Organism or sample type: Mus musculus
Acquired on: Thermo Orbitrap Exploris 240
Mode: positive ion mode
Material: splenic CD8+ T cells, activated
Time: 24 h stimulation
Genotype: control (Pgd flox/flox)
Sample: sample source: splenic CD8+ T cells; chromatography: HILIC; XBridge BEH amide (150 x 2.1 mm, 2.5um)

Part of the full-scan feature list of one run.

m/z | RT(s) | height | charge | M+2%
301.153 | 491 | 4.7e4 | - | -
297.063 | 491 | 4.4e4 | - | -
256.175 | 492 | 6.7e5 | 1 | -
132.102 | 492 | 6.5e5 | 1 | -
202.078 | 492 | 6.2e5 | - | -
151.096 | 492 | 5.8e5 | 1 | -
357.088 | 492 | 3.8e5 | 1 | -
135.102 | 492 | 3.3e5 | 1 | -
397.080 | 492 | 2.6e5 | 1 | 4
152.128 | 492 | 2.1e5 | 1 | -
121.966 | 492 | 1.3e5 | - | -
422.195 | 492 | 8.3e4 | - | -
190.143 | 492 | 7.1e4 | - | -
156.149 | 492 | 5.3e4 | - | -
413.054 | 492 | 5.0e4 | - | -
191.164 | 492 | 4.8e4 | - | -
731.180 | 492 | 4.4e4 | 1 | -
144.138 | 492 | 4.3e4 | - | -
185.184 | 492 | 4.2e4 | - | -
373.062 | 492 | 4.2e4 | - | -
172.097 | 492 | 3.9e4 | - | -
624.236 | 492 | 3.8e4 | - | -
279.159 | 492 | 3.8e4 | - | -
159.149 | 493 | 3.1e5 | 1 | -
133.086 | 493 | 2.3e5 | - | -
160.043 | 493 | 2.2e5 | - | -
391.072 | 493 | 1.8e5 | - | -
381.112 | 493 | 1.6e5 | 1 | -
196.154 | 493 | 1.5e5 | - | -
727.208 | 493 | 1.3e5 | 1 | -
431.057 | 493 | 1.0e5 | 1 | 55
705.226 | 493 | 9.9e4 | 1 | -
709.197 | 493 | 9.2e4 | 1 | -
177.112 | 493 | 7.5e4 | - | -
190.107 | 493 | 6.9e4 | - | -
398.174 | 493 | 5.6e4 | - | -
358.207 | 493 | 5.0e4 | - | -
506.278 | 493 | 4.9e4 | 1 | -
749.190 | 493 | 4.5e4 | 1 | -
273.122 | 493 | 4.5e4 | - | -
